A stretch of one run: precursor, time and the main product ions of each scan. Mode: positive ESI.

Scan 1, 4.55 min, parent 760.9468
mz,intensity
148.0018,46
175.1483,21
288.1300,15
339.2687,25
464.2822,999
465.2857,306
466.2851,105
467.2840,21
480.2761,17
482.2927,130
483.3007,52
484.2970,17
486.2637,278
487.2679,88
488.2686,26
500.3046,35
504.2761,295
505.2730,70
506.2745,33
522.2828,628
523.2866,183
524.2865,56

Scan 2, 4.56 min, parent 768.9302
mz,intensity
175.1458,16
201.1632,25
208.0683,31
288.1250,17
339.2651,49
464.1483,20
464.2812,999
465.2144,33
465.2846,290
466.2766,94
467.2789,27
482.2936,65
483.2989,40
486.2641,59
487.2706,21
502.2303,88
503.2352,32
504.2697,88
522.2874,149
523.2850,40
524.2940,18
544.2728,16

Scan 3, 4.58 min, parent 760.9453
mz,intensity
126.0199,18
148.0007,45
201.1669,15
208.0659,18
339.2670,36
464.1391,19
464.2820,999
465.2850,298
466.2814,74
467.2843,20
482.2915,128
483.2948,48
486.2635,265
487.2690,90
500.3012,36
504.2769,280
505.2204,19
505.2806,108
506.2728,30
522.2846,568
523.2889,172
524.2875,62

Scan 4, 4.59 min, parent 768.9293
mz,intensity
126.0219,21
175.1496,16
201.1637,36
208.0564,18
215.1779,22
339.2643,53
340.2690,25
382.2009,18
464.2817,999
465.2798,244
466.2828,78
467.2845,20
482.2908,72
483.2886,16
486.2607,51
502.2294,66
503.2266,26
504.2741,68
522.2187,30
522.2847,161
523.2834,38
544.2756,17

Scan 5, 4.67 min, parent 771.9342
mz,intensity
201.1660,27
208.0634,39
215.1784,29
339.2624,62
340.2708,25
464.2822,999
465.1856,25
465.2831,377
466.2823,123
467.2833,25
482.2817,59
483.3049,36
486.2670,155
487.2695,28
500.2875,23
502.2332,80
504.2734,200
505.2776,46
522.2839,554
523.2859,165
524.2808,55
544.2679,44

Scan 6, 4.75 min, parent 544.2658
mz,intensity
137.0309,18
199.0357,16
201.1627,20
305.2170,17
400.1395,17
430.2776,17
464.2807,16
486.2614,16
502.6572,24
509.2602,16
510.1201,16
510.2384,16
518.2081,23
521.2389,17
526.2481,65
527.2672,39
528.2328,19
538.2444,29
541.2415,29
542.2269,55
542.2627,36
544.2645,999

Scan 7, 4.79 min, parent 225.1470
mz,intensity
107.0875,53
109.0640,62
109.0991,56
127.0729,63
141.0167,51
149.0872,61
155.9740,59
177.0898,90
195.1019,260
196.0981,59
210.0739,55
210.1194,172
225.1441,999

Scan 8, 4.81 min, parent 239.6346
mz,intensity
105.0630,60
108.0117,81
119.0839,105
121.0645,73
126.0218,999
128.0159,123
128.0634,76
132.0877,76
133.1015,380
145.1044,63
157.1012,80
161.0939,74
161.1315,66
173.0991,244
173.1339,95
175.1118,78
177.1253,80
183.1158,81
185.1208,56
189.1656,110
199.1416,151
211.1564,57

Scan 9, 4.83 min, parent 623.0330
mz,intensity
287.9443,59
289.9408,81
290.9316,61
291.9390,46
331.9506,123
351.9542,92
353.9570,62
373.9634,43
393.9708,182
413.9764,150
415.9688,135
455.9865,193
457.9864,52
475.9937,224
477.9900,346
478.9829,50
539.9216,109
540.0045,944
541.0071,102
558.0176,348
559.0167,41
623.0319,999

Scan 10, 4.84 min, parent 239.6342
mz,intensity
105.0685,101
108.0104,148
119.0852,138
121.0984,68
125.9798,64
126.0211,999
131.0850,75
133.1007,240
137.0940,48
147.1179,122
157.0982,55
159.1172,77
160.0832,53
161.1022,66
162.1001,51
169.1000,81
173.0909,72
175.1133,59
189.1573,70
201.1610,60
215.1069,51
215.1445,55

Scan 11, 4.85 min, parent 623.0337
mz,intensity
247.9328,48
274.9355,42
287.9435,63
289.9444,96
290.9243,48
329.9538,46
331.9505,121
351.9573,105
353.9568,77
373.9647,45
393.9699,212
395.9576,45
413.9762,157
415.9720,154
455.9836,172
457.9860,72
475.9944,248
477.9882,386
540.0060,937
541.0077,133
558.0160,333
623.0338,999

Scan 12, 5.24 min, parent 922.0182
mz,intensity
263.1549,57
530.8949,52
544.2828,57
631.3036,63
677.9714,74
742.2050,54
922.0226,999

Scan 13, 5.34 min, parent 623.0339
mz,intensity
287.9473,54
289.9410,68
290.9239,60
291.9401,53
329.9562,47
331.9517,87
333.9452,58
351.9626,110
373.9639,56
393.9712,217
413.9680,149
415.9734,166
455.9853,248
475.9929,255
477.9872,472
478.9843,81
540.0034,999
541.0121,183
558.0177,368
559.0187,49
621.4178,215
623.0305,901

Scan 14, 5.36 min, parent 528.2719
mz,intensity
137.0763,57
140.0637,75
255.2139,62
350.7238,60
412.7874,54
528.2715,999

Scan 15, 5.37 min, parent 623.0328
mz,intensity
287.9483,79
289.9426,104
291.9383,76
331.9519,146
333.9504,67
351.9634,77
353.9529,67
391.9713,55
393.9703,283
413.9744,144
415.9688,160
455.9890,241
457.9856,63
475.9952,245
477.9883,457
539.9224,76
540.0070,999
541.0073,129
558.0186,345
559.0239,58
621.4216,59
623.0340,971

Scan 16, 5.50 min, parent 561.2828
mz,intensity
142.8925,16
142.9373,999
144.9319,46
147.9833,20
148.0063,26
160.9483,52
183.9722,14
201.1618,16
253.1920,16
257.2264,12
262.8901,32
365.3106,13
366.3367,15
441.3286,102
442.3373,50
459.3435,23
506.3182,14
526.2424,17
526.2668,22
528.3182,24
559.2880,14
561.2860,156

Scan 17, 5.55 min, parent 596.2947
mz,intensity
157.1020,72
255.2050,75
383.3414,82
449.2606,90
519.2320,146
537.2082,81
537.2607,283
555.1678,94
555.2572,767
556.2080,79
556.2637,279
557.2528,89
573.1282,95
573.1748,87
573.2679,999
574.2092,82
574.2822,351
575.2816,144
591.2302,131
591.2996,360
592.3049,151
593.2900,129

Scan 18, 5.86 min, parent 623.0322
mz,intensity
269.9364,53
287.9424,63
289.9426,89
291.9406,67
329.9594,64
331.9557,124
351.9591,101
352.9431,61
373.9588,75
391.9795,71
393.9692,267
395.9614,71
413.9782,160
415.9734,127
455.9866,237
457.9829,63
475.9940,250
477.9894,425
540.0066,999
541.0060,97
558.0187,333
623.0314,905

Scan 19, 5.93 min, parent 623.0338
mz,intensity
269.9401,50
274.9281,57
289.9380,76
311.9487,53
331.9484,157
351.9627,73
391.9701,46
393.9702,203
395.9706,47
411.9829,44
413.9771,143
415.9393,52
415.9723,189
455.9865,170
457.9781,47
475.9945,199
477.9878,486
540.0083,999
541.0030,114
558.0140,305
559.0103,52
623.0326,849

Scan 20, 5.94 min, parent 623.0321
mz,intensity
125.9907,75
269.9382,60
289.9451,88
311.9447,64
329.9554,59
331.9557,131
351.9548,103
353.9493,63
393.9673,235
395.9715,53
411.9730,50
413.9762,205
415.9715,164
455.9883,239
457.9843,82
475.9919,269
477.9849,394
540.0068,999
541.0000,117
557.2668,53
558.0173,336
623.0313,895

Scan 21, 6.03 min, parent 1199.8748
mz,intensity
415.2799,999
416.1743,10
416.2826,272
417.2900,43
433.1220,10
433.2911,955
434.2945,260
435.2994,36
451.3018,25
456.3095,63
457.3130,20
807.5770,109
808.5772,60
809.5834,16

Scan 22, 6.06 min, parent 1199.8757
mz,intensity
158.9626,17
184.0723,44
413.2719,24
415.2792,948
416.2846,206
417.2932,48
418.2918,18
433.1826,29
433.2920,999
434.2446,44
434.2947,187
435.2976,54
443.3484,19
451.2613,19
451.2985,23
456.2944,71
544.3246,20
545.3478,17
703.5646,22
807.5777,103
808.5886,67
809.5948,25

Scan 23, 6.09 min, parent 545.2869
mz,intensity
104.1058,26
135.0681,12
140.0670,14
142.9383,999
144.9373,43
146.9809,57
160.9529,45
164.9840,13
184.0768,26
234.0717,20
255.2040,14
283.2654,12
339.2958,35
340.2711,14
359.2333,13
381.2727,13
485.1309,21
485.2139,36
485.2607,124
486.2625,43
487.2647,27
545.2883,105

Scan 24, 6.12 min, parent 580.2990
mz,intensity
104.1127,42
184.0708,61
189.1518,42
190.9507,139
203.1663,51
208.9711,80
423.2746,46
443.3313,51
521.2670,148
522.2775,100
539.1760,46
539.2700,385
540.2777,109
556.2531,42
557.1590,67
557.2774,999
558.2829,428
559.2749,110
560.2928,62
575.2989,262
576.2859,98
577.2939,66

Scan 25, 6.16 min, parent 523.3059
mz,intensity
104.1031,72
109.0993,50
130.0795,30
147.9980,91
149.1252,28
182.1704,28
184.0274,58
184.0717,999
185.0731,54
308.2627,30
339.2881,86
340.2905,31
361.2613,38
407.3290,104
425.3365,113
426.3461,38
443.3489,145
444.3528,68
486.2466,79
487.2670,55
504.2835,50

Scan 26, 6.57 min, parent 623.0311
mz,intensity
125.9903,61
274.9360,66
283.0208,54
287.9496,61
289.9412,76
311.9474,59
329.9603,60
331.9523,182
351.9565,93
353.9558,59
373.9654,59
393.9688,241
413.9789,185
415.9645,131
455.9879,207
475.9951,210
477.9891,369
478.9815,47
540.0054,999
541.0030,123
558.0209,333
623.0310,840

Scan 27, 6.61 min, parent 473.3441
mz,intensity
184.0711,80
240.9920,44
473.3414,999

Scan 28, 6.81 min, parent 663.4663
mz,intensity
164.9195,23
203.1312,21
226.9272,17
337.1085,30
544.2595,30
663.4595,999

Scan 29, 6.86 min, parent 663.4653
mz,intensity
200.9451,46
290.0870,45
324.8842,47
663.4702,999

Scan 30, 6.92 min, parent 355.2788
mz,intensity
101.0256,29
119.0504,34
125.0040,38
127.0379,28
133.0652,61
135.0053,30
159.0636,35
184.0709,271
185.0726,63
264.2680,87
265.2589,41
265.2840,43
266.2644,39
285.1823,44
355.2782,999

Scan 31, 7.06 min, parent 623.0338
mz,intensity
269.9345,49
287.9472,56
290.9279,75
329.9580,46
331.9477,78
351.9617,84
353.9617,60
371.9635,45
393.9691,251
413.9766,160
415.9678,150
455.9815,140
457.9783,55
475.9955,231
476.9968,51
477.9915,366
478.9961,55
539.8885,60
540.0080,999
541.0115,80
558.0156,346
623.0306,785

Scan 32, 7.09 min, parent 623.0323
mz,intensity
269.9389,75
287.9474,65
289.9358,89
292.9063,60
309.9479,72
331.9550,174
349.9636,57
351.9596,67
353.9501,92
391.9718,83
393.9675,281
413.9759,162
414.9576,64
415.9698,150
455.9901,203
475.9969,355
477.9896,417
540.0065,997
541.0146,208
558.0196,338
559.0146,76
623.0310,999

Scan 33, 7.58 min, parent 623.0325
mz,intensity
269.9371,67
289.9440,98
309.9550,76
311.9514,60
329.9547,68
331.9512,145
333.9294,62
351.9588,73
371.9664,81
393.9718,220
413.9777,81
415.9774,158
455.9865,241
457.9911,66
475.9918,266
477.9891,486
478.9890,67
539.9152,60
540.0053,999
541.0082,122
558.0175,381
623.0275,779

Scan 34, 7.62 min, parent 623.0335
mz,intensity
204.9728,82
269.9381,72
289.9515,79
311.9445,70
331.9545,257
351.9621,80
353.9541,93
371.9705,62
393.9711,336
413.9706,169
415.9733,171
455.9813,206
457.9863,92
475.9941,274
477.9892,374
478.9858,67
539.9114,61
540.0015,991
541.0100,178
558.0197,330
559.0187,68
623.0320,999

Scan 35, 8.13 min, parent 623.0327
mz,intensity
287.9466,58
291.9336,72
329.9560,53
331.9496,137
351.9566,109
353.9371,51
393.9706,240
413.9761,140
415.9712,189
433.9785,51
455.9854,292
457.9782,95
475.9891,366
476.9942,62
477.9122,59
477.9888,329
540.0048,999
541.0134,121
557.9368,55
558.0151,248
559.0192,63
623.0314,727

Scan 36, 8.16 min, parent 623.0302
mz,intensity
216.9222,75
226.9475,64
269.9335,80
289.9396,121
331.9494,109
351.9523,66
352.9413,59
373.9368,76
393.9649,258
413.9791,142
415.9756,149
455.9847,185
457.9721,83
475.9897,198
477.9881,428
478.9889,101
539.9090,91
539.9249,109
540.0061,999
540.9980,101
558.0148,361
623.0236,976

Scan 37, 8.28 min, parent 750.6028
mz,intensity
120.9684,17
177.0479,14
184.0482,18
184.0786,49
189.0128,23
190.0232,21
216.9190,60
226.9507,36
301.0482,14
301.1329,138
302.1339,16
342.8697,17
360.3270,22
361.3321,23
413.2625,999
414.2216,25
414.2657,283
415.2640,35
415.3249,16

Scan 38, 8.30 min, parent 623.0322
mz,intensity
125.9899,72
216.9148,102
269.9373,103
285.9427,68
289.9421,90
290.9238,70
331.9549,147
353.9599,96
391.9758,69
393.9679,255
413.9736,194
415.9463,113
415.9771,195
455.9993,231
457.9719,71
475.9892,195
477.9897,387
478.9785,77
540.0118,999
541.0081,87
558.0198,261
623.0281,906

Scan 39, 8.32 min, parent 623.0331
mz,intensity
200.9508,69
216.9239,95
287.9510,83
289.9487,81
292.9285,72
331.9492,127
333.9497,66
351.9401,78
353.9471,71
371.9677,93
393.9702,200
413.9747,217
415.9734,93
455.9843,246
475.9908,276
477.9895,305
478.9726,67
540.0073,999
540.9813,69
541.0132,102
558.0169,317
623.0314,825

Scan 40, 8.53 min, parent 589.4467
mz,intensity
134.9976,106
158.9721,54
184.8869,82
190.9239,128
200.9615,81
216.9171,75
226.0737,54
242.8455,112
252.8689,182
260.9523,52
309.3354,61
463.2391,53
587.4346,58
587.5625,60
589.4414,999

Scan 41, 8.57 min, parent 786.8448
mz,intensity
125.0006,51
135.0030,48
146.9766,98
174.9506,115
176.0658,47
184.0707,999
185.0753,108
200.9471,102
218.9300,41
226.9525,92
242.8455,33
242.9390,50
244.9670,31
310.9277,188
362.9285,36
368.7989,33
378.8217,60
378.9097,151
404.9329,31
446.9073,41
447.9028,39
514.7803,47

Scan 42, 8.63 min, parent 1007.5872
mz,intensity
158.9627,56
200.9513,170
216.9285,49
226.9518,247
270.9478,44
302.1731,36
396.8699,37
396.9348,39
430.8481,36
462.8795,50
530.8303,36
565.4455,37
599.8342,49
666.6995,36
734.8611,40
937.5732,43
938.5460,36
939.5915,999
940.5911,594
941.6073,225
942.5443,52
942.6113,85

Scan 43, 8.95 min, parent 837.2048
mz,intensity
146.9852,111
158.9702,87
167.0607,91
200.9530,206
216.9187,123
218.9176,101
226.9507,999
239.1003,153
270.9743,74
286.9999,84
294.8839,62
294.9391,82
299.0616,70
336.9346,96
345.9794,78
356.0671,99
362.8507,119
362.9301,107
430.9144,113
652.5875,92
776.6146,78
837.1929,593

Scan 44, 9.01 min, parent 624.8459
mz,intensity
158.9645,94
200.9492,36
216.9222,114
218.9235,38
226.9499,107
289.9476,40
331.9612,30
393.9709,37
413.9622,49
414.9780,21
415.9711,25
455.9908,47
475.9752,47
475.9956,57
477.9912,56
539.9752,90
540.0139,143
540.9938,33
558.0242,57
621.9182,83
622.0258,999
623.0280,126

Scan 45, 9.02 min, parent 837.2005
mz,intensity
158.9584,188
200.9495,132
216.8800,47
216.9243,93
226.9499,999
227.9566,69
232.8981,54
239.0980,72
294.9402,140
299.0561,43
304.9812,43
355.0622,60
356.0498,62
357.0645,104
359.0201,53
362.9215,273
394.8796,44
430.8752,72
430.9080,175
523.8423,55
776.5947,45
837.1924,725

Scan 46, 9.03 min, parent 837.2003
mz,intensity
158.9632,153
167.0514,107
200.9515,180
216.9183,255
226.9500,999
243.9385,73
294.9101,72
294.9408,107
299.0527,67
301.0640,65
336.9380,104
342.8777,64
355.0630,117
356.0636,106
362.8610,85
362.9171,164
368.8933,68
430.9067,215
498.8871,68
652.5961,104
776.6113,74
837.1985,761

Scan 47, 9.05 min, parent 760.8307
mz,intensity
158.9623,449
184.0749,322
200.9533,200
209.8930,55
216.8551,58
216.9228,726
218.8866,67
218.9169,118
226.9508,999
243.0571,57
260.9061,57
270.9742,84
294.9448,75
352.7934,83
352.8965,95
362.8907,69
362.9301,152
362.9994,65
378.8206,89
488.8943,59
532.2952,57
690.6230,59

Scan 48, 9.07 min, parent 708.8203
mz,intensity
128.9418,54
158.9322,56
158.9659,193
176.0640,111
200.9497,999
201.9547,82
216.9225,122
218.9194,69
226.9476,320
232.8901,56
232.9138,73
242.9413,60
243.9470,63
244.9667,52
270.9880,54
310.8770,57
336.9329,82
337.2354,140
368.8846,91
514.7687,55
705.5960,59
707.1595,62

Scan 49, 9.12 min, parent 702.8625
mz,intensity
158.9329,42
158.9638,184
184.0791,40
200.9518,82
206.8980,23
216.8987,25
226.9516,999
227.9555,39
270.9766,26
294.8673,32
326.8871,31
330.1726,32
333.2099,47
362.9301,43
405.3069,24
430.9020,28
440.1284,23

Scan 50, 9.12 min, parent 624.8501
mz,intensity
158.9614,122
200.9524,63
206.9687,25
216.9234,145
218.9249,67
226.9515,207
289.9566,37
309.9564,33
331.9518,32
393.9654,51
413.9721,80
455.9885,37
475.9485,41
477.9852,90
478.9789,29
540.0031,115
540.9932,51
558.0092,60
559.0298,30
622.0293,999
622.9640,42
623.0346,239

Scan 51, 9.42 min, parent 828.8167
mz,intensity
158.9683,244
176.0589,48
184.0720,59
200.9576,81
216.9227,495
218.9148,144
226.8885,78
226.9509,999
227.9486,131
242.9644,52
270.9754,53
281.0048,47
294.9298,132
352.8945,401
354.8917,78
362.8632,70
362.9105,59
420.8414,85
420.8869,79
422.8717,71
430.9055,74
652.4995,47

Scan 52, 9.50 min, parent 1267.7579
mz,intensity
422.8784,49
656.8459,44
1199.3400,65
1199.4082,44
1199.4462,65
1199.4971,67
1199.7695,999
1200.7809,577
1201.7715,371
1202.8428,66

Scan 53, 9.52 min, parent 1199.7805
mz,intensity
200.9536,19
226.9575,63
270.9793,12
354.8893,23
488.8699,18
528.9360,11
624.8417,11
675.3507,16
676.3589,13
897.4528,18
932.6146,11
1197.6791,18
1197.7800,53
1197.8870,11
1199.7808,999

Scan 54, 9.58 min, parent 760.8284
mz,intensity
134.9959,58
158.9631,157
175.0320,35
176.0712,39
184.0654,54
200.9539,156
216.9232,562
218.9234,206
226.9504,999
244.9636,33
286.9106,54
286.9655,46
294.9322,148
336.9312,52
352.8876,151
354.8565,34
354.8948,50
362.9144,52
417.9239,34
420.8896,50
422.8790,53
758.3786,34

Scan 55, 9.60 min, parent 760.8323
mz,intensity
135.0056,50
158.9704,111
159.9632,53
174.9318,70
182.9644,46
190.9195,57
200.9513,148
216.9203,523
218.8905,51
218.9156,224
226.9483,999
227.9389,60
242.9564,59
284.9057,67
294.9213,95
352.8982,306
354.8753,86
354.9029,130
362.8700,56
362.9240,111
420.8929,125
472.9072,51

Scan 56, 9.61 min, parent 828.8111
mz,intensity
158.9655,168
184.0648,41
200.9476,97
216.9189,272
218.9169,166
226.9495,999
227.9517,52
284.8935,61
294.9414,97
336.9133,75
352.7993,41
352.9005,166
354.8969,165
355.0434,44
359.0438,41
362.8239,47
362.9093,146
368.8882,48
378.9185,50
420.8814,140
422.8846,50
430.9062,136

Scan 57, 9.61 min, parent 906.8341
mz,intensity
158.9657,201
200.9504,131
216.9180,48
216.9290,63
218.9164,66
226.9504,999
227.9530,50
228.9573,50
270.9515,39
294.9384,169
317.9323,39
341.2068,49
362.9189,290
363.9304,63
364.9290,41
370.9263,46
430.8483,41
430.9191,238
498.8648,42
498.8997,63
566.8727,40
630.9334,41

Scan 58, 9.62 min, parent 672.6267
mz,intensity
158.9634,100
190.0510,58
190.9307,52
200.9535,500
206.8910,56
216.9077,59
216.9288,154
218.9171,112
226.9231,53
226.9554,137
227.9504,54
264.2641,64
270.9698,80
315.1964,55
368.8837,56
400.8205,59
539.3799,52
672.6263,999

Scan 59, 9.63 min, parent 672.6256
mz,intensity
128.0549,47
134.9962,51
156.9828,55
200.9481,407
206.8873,54
216.9212,126
218.9177,55
226.9454,180
264.2533,63
264.9296,51
270.9789,68
283.2676,54
295.1541,51
336.8902,65
422.8834,69
544.2820,54
672.6193,999

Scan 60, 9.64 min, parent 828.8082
mz,intensity
158.9642,130
166.1140,37
200.9473,94
216.9191,398
217.9232,39
218.9181,49
226.9488,999
270.9695,46
282.9767,39
284.9052,51
286.9670,39
294.9348,55
336.9096,67
352.8994,107
354.8935,94
362.9262,91
394.9098,50
404.9136,79
420.8571,68
420.8913,182
422.8790,63
430.9096,46

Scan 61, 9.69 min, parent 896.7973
mz,intensity
158.9627,232
216.9098,295
216.9248,358
218.9207,300
226.8921,62
226.9505,999
227.9472,104
270.9698,142
294.9389,135
336.9287,76
352.8908,228
354.8477,76
354.8961,153
356.9799,63
362.9387,126
417.0669,64
420.8785,227
422.8819,199
488.8669,68
490.8745,66
556.8311,72
692.8365,60

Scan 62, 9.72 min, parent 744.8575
mz,intensity
135.0030,74
158.9656,161
162.0541,65
200.9143,51
200.9524,999
201.9518,65
216.9204,147
218.9108,54
226.9491,471
268.9376,54
270.9847,95
336.9154,128
339.0924,50
384.9272,57
404.9196,132
428.9384,57
642.6407,52
673.5606,81
673.6345,222
674.6177,83

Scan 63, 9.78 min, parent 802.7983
mz,intensity
134.9691,61
158.9637,197
200.9517,377
216.9187,228
226.9518,999
227.9642,68
268.9099,58
270.9780,163
272.0374,60
286.9012,56
324.7353,57
336.9354,89
342.9090,69
362.9256,198
394.8656,85
396.0089,65
396.9344,67
404.9117,61
430.9165,71
464.8769,69
472.8820,56
474.9236,57

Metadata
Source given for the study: animalia
Instrument: maXis
Preparation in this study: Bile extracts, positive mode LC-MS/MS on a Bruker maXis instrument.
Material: bile
Method: positive mode LC-MS/MS, maXis
Study: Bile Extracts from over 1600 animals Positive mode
